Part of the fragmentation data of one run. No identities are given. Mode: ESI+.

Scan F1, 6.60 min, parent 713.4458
m/z = 713.3241 713.4449
Intensity = 3 100

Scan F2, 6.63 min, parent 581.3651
m/z = 155.0657 581.3655
Intensity = 4 100

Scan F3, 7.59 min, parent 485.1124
m/z = 128.9549 263.0452 319.1073 320.1123 375.1692 485.1112
Intensity = 5 13 22 7 29 100

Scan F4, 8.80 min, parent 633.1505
m/z = 184.8838 223.0637 285.0030 299.0624 355.0712 356.0681 357.0660 358.0697 633.1508
Intensity = 2 2 2 2 2 2 2 2 100

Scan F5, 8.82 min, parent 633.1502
m/z = 223.0617 225.0356 225.0630 226.0412 227.0391 269.9996 281.0517 285.0080 286.0113 287.0095 300.0599 301.0637 329.2418 355.0713 356.0718 357.0679 358.0695 359.0308 360.0307 361.0270 633.1517
Intensity = 3 1 2 1 2 1 1 1 2 2 2 2 1 3 3 6 3 1 1 2 100

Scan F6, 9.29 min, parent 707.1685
m/z = 184.0719 184.8863 287.0043 299.0641 355.0689 357.0636 358.0726 707.1687
Intensity = 2 1 1 1 1 1 1 100

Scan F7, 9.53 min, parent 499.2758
m/z = 80.9456 184.8892 284.8131 497.2806 499.2746
Intensity = 5 16 6 5 100

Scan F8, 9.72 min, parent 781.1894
m/z = 184.8861 223.0615 224.0618 281.0496 284.0555 284.8144 285.0075 299.0608 300.0610 341.0188 343.0096 355.0691 356.0710 357.0687 361.0298 371.1004 373.0963 374.1089 400.7339 431.0867 447.1275 781.1879
Intensity = 1 3 1 1 1 2 1 1 2 1 1 3 2 3 1 1 1 1 2 1 1 100

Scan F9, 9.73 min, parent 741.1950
m/z = 73.0464 147.0645 148.0668 149.0443 150.0464 167.0561 221.0830 222.0833 225.0415 239.0971 281.0515 282.0518 283.0458 285.0084 295.1043 299.0602 300.0619 301.0595 326.9695 341.0178 342.0157 344.9745 355.0693 356.0687 357.0763 359.0278 360.0262 361.0269 415.0357 416.0366 417.0383 429.0901 430.0868 503.1076 504.1092 505.1115
Intensity = 18 24 7 41 18 25 41 9 25 23 100 31 14 13 7 87 27 14 12 46 20 17 51 13 9 79 18 14 36 19 7 23 9 9 8 12

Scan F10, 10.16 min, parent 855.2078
m/z = 73.0452 216.9192 222.0866 223.0609 224.0630 225.0428 267.0040 281.0521 282.0506 284.8130 285.0124 297.0843 299.0621 300.0659 341.0200 342.0162 342.7761 354.8921 355.0704 356.0730 357.0688 358.0700 359.0277 360.0370 361.0310 371.1026 372.0973 373.0895 430.0844 448.1223 855.2083
Intensity = 1 1 1 4 3 1 2 4 1 2 3 2 3 3 2 2 2 1 12 5 6 2 1 1 3 2 3 2 2 1 100

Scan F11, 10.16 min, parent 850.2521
m/z = 149.0452 216.9236 221.0874 223.0612 225.0452 226.9532 267.0002 281.0510 282.0530 285.0083 299.0593 300.0620 341.0197 342.0276 342.7775 355.0701 356.0706 357.0707 359.0307 360.0273 371.1011 372.0995 373.0991 415.0399 429.0884 430.0865 431.0664 445.1191 446.1196
Intensity = 11 10 7 20 10 5 9 18 8 15 16 7 14 6 5 100 37 23 22 6 30 14 10 6 19 6 7 14 9

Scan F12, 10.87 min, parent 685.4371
m/z = 216.9236 685.4370
Intensity = 1 100

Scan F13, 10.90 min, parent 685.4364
m/z = 685.2924 685.4363
Intensity = 1 100

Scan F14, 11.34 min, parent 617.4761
m/z = 80.9469 90.9770 158.9632 206.8934 216.9251 393.9699 415.9722 476.0048 477.9874 540.0085 558.0183 559.5167 560.5211 561.5283 615.5821
Intensity = 2 2 4 2 2 1 2 2 2 6 3 100 38 4 11

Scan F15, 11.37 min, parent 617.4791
m/z = 80.9484 216.9226 226.9547 352.9517 393.9694 415.9669 540.0079 558.0125 559.5184 560.4456 560.5192 561.5291 615.5800
Intensity = 3 6 2 2 3 3 6 3 100 2 29 6 27

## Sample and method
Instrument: maXis
Run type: blank
Method: C18 RP-UHPLC, Bruker maXis Impact
Dataset: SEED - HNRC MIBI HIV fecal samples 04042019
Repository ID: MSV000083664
